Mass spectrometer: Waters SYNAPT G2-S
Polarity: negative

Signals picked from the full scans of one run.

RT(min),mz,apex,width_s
7.97,224.002,2.4e2,23
7.97,351.018,2.4e2,8
7.99,335.187,1.2e3,4
7.99,236.096,4.8e2,13
7.99,259.995,2.5e2,13
7.99,379.175,2.2e2,13
7.99,815.388,2.0e2,10
7.99,296.097,1.8e2,11
8.00,800.382,1.4e3,3
8.00,377.197,8.5e2,12
8.00,153.018,3.1e2,29
8.02,361.078,5.3e2,7
8.02,121.029,3.4e2,28
8.02,303.124,3.2e2,9
8.02,340.204,2.0e2,8
8.04,313.239,9.6e2,5
8.04,279.124,2.9e2,15
8.06,305.141,4.5e2,10
8.06,529.070,3.5e2,9
8.06,895.397,3.0e2,21
8.06,375.180,2.3e2,22
8.06,383.241,2.2e2,6
8.06,499.220,2.1e2,25
8.06,293.178,2.0e2,21
8.06,218.998,1.8e2,11
8.06,555.047,1.8e2,14
8.06,245.011,1.6e2,7
8.08,259.064,3.2e2,10
8.08,350.033,2.3e2,5
8.08,309.135,1.6e2,7
8.12,309.206,5.0e2,8
8.12,269.211,3.6e2,5
8.12,325.185,2.4e2,26
8.12,514.073,1.8e2,22
8.14,189.037,1.9e2,10
8.15,315.254,3.1e3,3
8.15,371.244,1.1e3,3
8.15,343.248,5.1e2,6
8.15,477.172,2.3e2,15
8.15,187.097,1.7e2,12
8.17,295.227,2.0e3,3
8.17,237.113,7.5e2,10
8.17,377.161,5.5e2,4
8.17,275.059,4.6e2,10
8.17,793.387,4.4e2,6
8.17,723.381,3.6e2,4
8.19,638.333,1.1e3,4
8.19,271.063,7.2e2,5
8.20,476.278,2.6e3,3
8.20,317.211,5.6e2,12
8.20,702.284,5.4e2,16
8.20,364.183,2.6e2,23
8.20,394.169,1.9e2,9
8.22,291.196,9.8e2,7
8.22,541.027,2.2e2,23
8.22,334.175,2.1e2,9
8.22,535.049,2.1e2,10
8.22,253.051,1.9e2,13
8.22,265.108,1.7e2,11
8.24,351.182,8.7e2,7
8.24,209.084,7.1e2,11
8.24,513.070,5.0e2,16
8.27,365.196,5.8e2,13
8.27,393.193,2.9e2,9
8.28,387.094,5.1e2,7
8.28,121.028,3.8e2,7
8.28,366.199,3.0e2,6
8.28,792.373,2.4e2,4
8.28,304.158,2.2e2,18
8.30,500.279,5.6e2,4
8.30,391.174,2.9e2,11
8.30,347.185,2.8e2,12
8.30,953.440,2.7e2,43
8.30,299.220,2.5e2,8
8.30,214.964,2.2e2,27
8.30,328.158,2.1e2,13
8.30,939.421,1.8e2,7
8.32,333.170,9.8e2,16
8.32,702.279,6.1e2,15
8.32,794.412,5.0e2,10
8.32,379.212,2.6e2,7
8.32,390.139,2.3e2,17
8.32,181.087,1.9e2,7
8.34,279.233,1.8e3,3
8.34,602.357,1.6e3,5
8.34,307.154,1.1e3,7
8.34,465.248,9.0e2,3
8.34,112.985,5.2e2,7
8.35,271.228,1.0e3,6
8.35,529.055,1.8e2,6
8.35,371.129,1.8e2,17
8.37,499.292,6.4e2,12
8.37,343.228,4.6e2,10
8.37,445.080,4.0e2,11
8.37,216.854,3.1e2,5
8.37,411.976,2.2e2,12
8.39,337.238,1.2e3,3
8.39,277.217,5.7e2,9
8.39,530.069,2.4e2,22
8.41,422.327,8.0e2,7
8.41,269.212,3.7e2,9
8.41,293.178,3.0e2,19
8.41,347.153,2.9e2,12
8.41,374.167,2.0e2,12
8.41,566.276,1.7e2,15
8.41,278.916,1.6e2,9
8.42,444.078,4.4e2,10
8.42,792.389,2.6e2,21
8.42,500.290,2.0e2,7
8.42,360.149,1.9e2,11
8.42,955.463,1.6e2,14
8.45,412.140,7.5e2,12
8.45,367.211,5.3e2,18
8.47,498.289,2.0e3,16
8.47,317.213,6.6e2,6
8.47,361.200,3.4e2,8
8.47,499.217,1.8e2,17
8.47,349.202,1.7e2,9
8.49,524.338,2.9e2,7
8.49,795.406,2.9e2,29
8.49,245.011,2.1e2,22
8.50,393.137,3.5e2,7
8.52,939.431,1.6e2,13
8.54,363.180,1.3e3,10
8.54,263.128,2.2e2,9
8.54,194.906,2.1e2,11
8.54,953.431,1.8e2,11
8.54,178.051,1.8e2,23
8.55,297.243,2.5e3,4
8.55,271.227,8.2e2,6
8.55,269.211,5.4e2,4
8.55,279.124,2.2e2,9
8.55,596.293,1.8e2,28
8.57,373.166,8.4e2,10
8.57,319.227,3.4e2,8
8.57,640.345,2.7e2,4
8.59,112.985,7.1e2,4
8.59,243.196,6.5e2,6
8.59,351.253,4.2e2,4
8.59,245.014,1.9e2,8
8.63,595.288,5.4e2,20
8.63,342.142,3.7e2,6
8.63,153.019,3.3e2,7
8.63,311.167,1.8e2,45
8.65,815.378,4.5e2,21
8.67,793.401,2.1e3,49
8.69,259.995,1.9e2,5
8.70,343.229,7.8e2,4
8.72,478.294,3.1e3,3
8.72,634.333,9.4e2,3
8.72,415.249,5.5e2,3
8.72,476.281,3.6e2,13
8.74,357.143,2.3e2,8
8.75,251.128,1.0e3,12
8.75,447.129,3.3e2,6
8.75,301.159,2.4e2,7
8.75,815.390,2.2e2,8
8.77,467.333,1.2e3,4
8.77,395.152,6.0e2,7
8.77,547.018,2.0e2,7
8.79,295.227,3.0e3,6
8.79,447.134,3.8e2,21
8.79,363.215,3.6e2,6
8.79,507.273,2.9e2,11
8.82,794.404,9.3e2,43
8.83,226.947,2.0e2,12
8.85,580.362,2.8e3,6
8.85,493.038,2.3e2,22
8.85,379.212,1.8e2,21
8.90,415.249,2.4e3,4
8.90,429.264,2.8e2,5
8.90,379.049,2.7e2,21
8.90,165.979,1.8e2,13
8.90,264.160,1.8e2,12
8.92,367.246,4.8e2,7
8.92,232.976,3.6e2,17
8.95,595.290,5.0e2,17
8.95,118.924,2.3e2,22
8.97,187.097,2.6e2,7
8.97,194.904,1.6e2,11
9.00,610.372,1.3e3,6
9.02,550.349,2.7e2,6
9.02,193.086,1.8e2,10
9.02,571.289,1.7e2,17
9.03,387.217,2.1e2,7
9.03,205.966,1.7e2,11
9.05,345.170,1.5e3,8
9.05,955.451,2.9e2,7
9.05,293.179,2.7e2,11
9.05,313.111,2.6e2,3
9.09,815.387,2.0e2,8
9.10,216.851,1.7e2,7
9.12,297.243,2.1e3,4
9.12,351.126,1.4e3,3
9.12,397.168,6.3e2,6
9.12,309.148,2.6e2,7
9.12,500.225,1.7e2,5
9.15,329.176,2.4e2,13
9.15,795.401,2.1e2,18
9.18,717.360,6.1e2,7
9.18,791.385,2.7e2,17
9.18,165.979,2.3e2,8
9.20,453.200,6.9e2,9
9.20,480.309,5.5e2,3
9.20,301.157,4.9e2,18
9.20,415.173,2.4e2,13
9.20,187.098,1.7e2,9
9.22,508.341,1.3e3,3
9.22,794.414,2.7e2,9
9.23,521.261,1.1e3,6
9.25,135.970,3.0e2,13
9.27,359.185,9.4e2,4
9.27,325.184,2.5e2,11
9.27,178.050,1.6e2,39
9.29,339.128,7.2e2,5
9.30,205.012,1.7e2,8
9.30,383.192,1.7e2,7
9.32,189.039,4.9e2,6
9.32,151.012,2.3e2,15
9.34,183.953,2.3e2,16
9.37,327.253,3.1e2,9
9.37,125.928,3.1e2,12
9.37,429.193,1.9e2,6
9.37,423.170,1.8e2,12
9.37,230.977,1.7e2,17
9.38,467.216,9.1e2,13
9.38,746.396,4.0e2,9
9.38,117.928,3.5e2,12
9.38,531.067,1.6e2,7
9.40,745.393,5.1e2,10
9.40,595.289,2.8e2,12
9.40,187.096,2.1e2,11
9.42,299.258,7.5e2,9
9.42,430.267,4.7e2,8
9.42,171.958,2.6e2,29
9.43,547.016,2.3e2,10
9.43,330.171,1.9e2,8
9.45,793.385,2.9e2,17
9.45,114.933,2.4e2,32
9.47,321.207,5.2e2,9
9.47,468.220,2.0e2,11
9.47,259.994,1.9e2,15
9.47,443.302,1.8e2,22
9.49,351.147,8.6e2,4
9.49,297.242,4.6e2,9
9.49,265.144,4.5e2,16
9.49,245.013,2.5e2,47
9.49,270.931,1.8e2,6
9.55,547.013,2.8e2,14
9.55,369.137,1.6e2,12
9.57,431.190,3.8e2,11
9.57,112.985,3.5e2,29
9.57,551.052,3.4e2,13
9.57,199.996,3.4e2,7
9.57,409.236,1.8e2,9
9.58,134.894,2.1e3,4
9.58,136.892,9.3e2,6
9.58,330.175,7.5e2,12
9.58,121.029,6.5e2,10
9.58,363.185,5.6e2,3
9.58,194.905,5.0e2,7
9.58,429.191,4.1e2,5
9.58,419.206,4.1e2,3
9.58,118.925,3.9e2,11
9.58,344.154,3.4e2,13
9.58,451.201,1.9e2,10
9.58,551.246,1.9e2,21
9.58,251.129,1.8e2,7
9.60,339.199,1.6e2,25
9.62,457.232,3.2e2,15
9.62,541.026,3.0e2,19
9.62,333.006,2.2e2,20
9.65,433.331,4.4e2,4
9.65,379.269,2.1e2,33
9.65,483.270,2.0e2,13
9.67,439.184,2.2e2,22
9.69,416.978,2.4e2,40
9.69,133.052,1.7e2,14
9.69,191.020,1.6e2,13
9.70,457.318,5.7e2,5
9.70,228.979,3.4e2,23
9.70,354.142,2.6e2,7
9.70,371.122,2.2e2,11
9.70,595.289,2.2e2,11
9.73,383.192,4.3e2,6
9.73,321.043,2.7e2,9
9.73,193.086,2.3e2,14
9.73,483.273,2.0e2,27
9.73,585.362,1.7e2,6
9.75,367.157,2.0e3,7
9.75,299.259,6.0e2,4
9.75,117.928,4.9e2,63
9.75,267.233,1.8e2,7
9.77,429.265,5.6e2,8
9.77,371.128,4.7e2,30
9.77,109.933,3.6e2,4
9.77,439.187,2.0e2,8
9.77,552.052,1.8e2,16
9.78,498.930,3.1e2,15
9.78,526.036,2.6e2,8
9.82,394.994,6.8e2,20
9.82,147.067,1.9e2,25
9.83,383.188,5.0e2,11
9.83,189.039,4.8e2,20
9.85,551.048,5.6e2,42
9.85,356.157,5.0e2,11
9.85,120.056,2.3e2,21
9.85,555.046,1.8e2,20
9.85,157.052,1.7e2,11
9.87,136.890,3.0e2,27
9.87,485.346,2.4e2,5
9.87,261.042,2.0e2,8
9.87,422.982,2.0e2,14
9.87,191.952,1.9e2,12
9.87,281.977,1.9e2,16
9.87,353.029,1.7e2,8
9.89,265.108,3.7e2,11
9.89,198.947,1.8e2,17
9.89,170.939,1.6e2,23
9.91,116.928,3.1e3,94
9.93,184.949,2.6e2,6
9.93,361.205,2.6e2,7
9.93,433.232,1.7e2,12
9.93,248.960,1.6e2,10
9.95,353.164,2.1e3,3
9.95,415.249,3.5e2,13
9.95,431.194,3.0e2,18
9.95,377.197,3.0e2,8
9.95,311.168,2.0e2,3
9.95,309.175,2.0e2,6
9.97,365.233,1.4e3,6
9.97,265.148,5.4e2,7
9.97,289.144,2.6e2,7
9.97,321.211,2.1e2,9
9.97,208.987,1.7e2,7
9.98,345.172,2.6e2,9
9.98,526.041,1.8e2,17
9.98,222.840,1.8e2,32
9.98,235.100,1.7e2,20
10.00,379.180,3.1e3,4
10.00,349.236,1.8e3,3
10.00,121.029,7.2e2,27
10.00,365.210,6.0e2,3
10.00,347.187,4.1e2,10
10.00,541.030,3.6e2,51
10.00,397.168,3.2e2,5
10.00,433.193,1.9e2,10
10.00,508.281,1.8e2,14
10.00,378.013,1.7e2,15
10.02,567.022,3.2e2,15
10.02,489.157,2.4e2,8
10.02,437.221,2.4e2,9
10.02,569.021,1.7e2,5
10.03,451.201,2.1e3,12
10.03,179.035,2.0e2,14
10.05,473.183,5.0e2,13
10.05,435.207,2.2e2,10
10.05,555.284,1.8e2,7
10.07,407.191,8.6e2,5
10.07,215.001,2.4e2,21
10.07,101.934,2.4e2,7
10.07,135.894,2.1e2,46
10.07,552.052,1.9e2,27
10.07,260.988,1.8e2,8
10.07,212.986,1.7e2,10
10.07,218.986,1.7e2,20
10.10,529.066,1.9e3,103
10.10,216.854,1.0e3,42
10.10,302.161,7.4e2,31
10.10,525.036,6.2e2,33
10.10,515.341,5.0e2,5
10.10,214.964,3.8e2,22
10.10,199.851,3.5e2,20
10.10,353.034,2.1e2,19
10.11,256.846,2.6e2,7
10.11,344.155,1.8e2,13
10.13,180.956,3.3e2,18
10.13,327.127,2.2e2,23
10.13,333.007,1.6e2,10
10.15,201.859,3.0e2,14
10.15,279.124,2.2e2,5
10.15,303.166,2.0e2,6
10.15,433.238,1.9e2,12
10.17,369.174,1.9e3,4
10.17,136.892,5.7e2,39
10.17,191.953,4.5e2,9
10.17,217.854,3.3e2,25
10.17,321.046,2.5e2,15
10.17,441.074,1.8e2,8
10.18,144.923,5.2e2,22
10.18,369.146,4.3e2,28
10.18,349.002,2.5e2,29
10.18,555.046,2.2e2,27
10.20,200.859,7.6e2,32
10.20,238.836,3.8e2,11
10.20,285.117,3.7e2,7
10.20,138.946,1.7e2,15
10.20,187.007,1.7e2,23
10.22,140.940,2.0e3,38
10.22,507.274,5.5e2,31
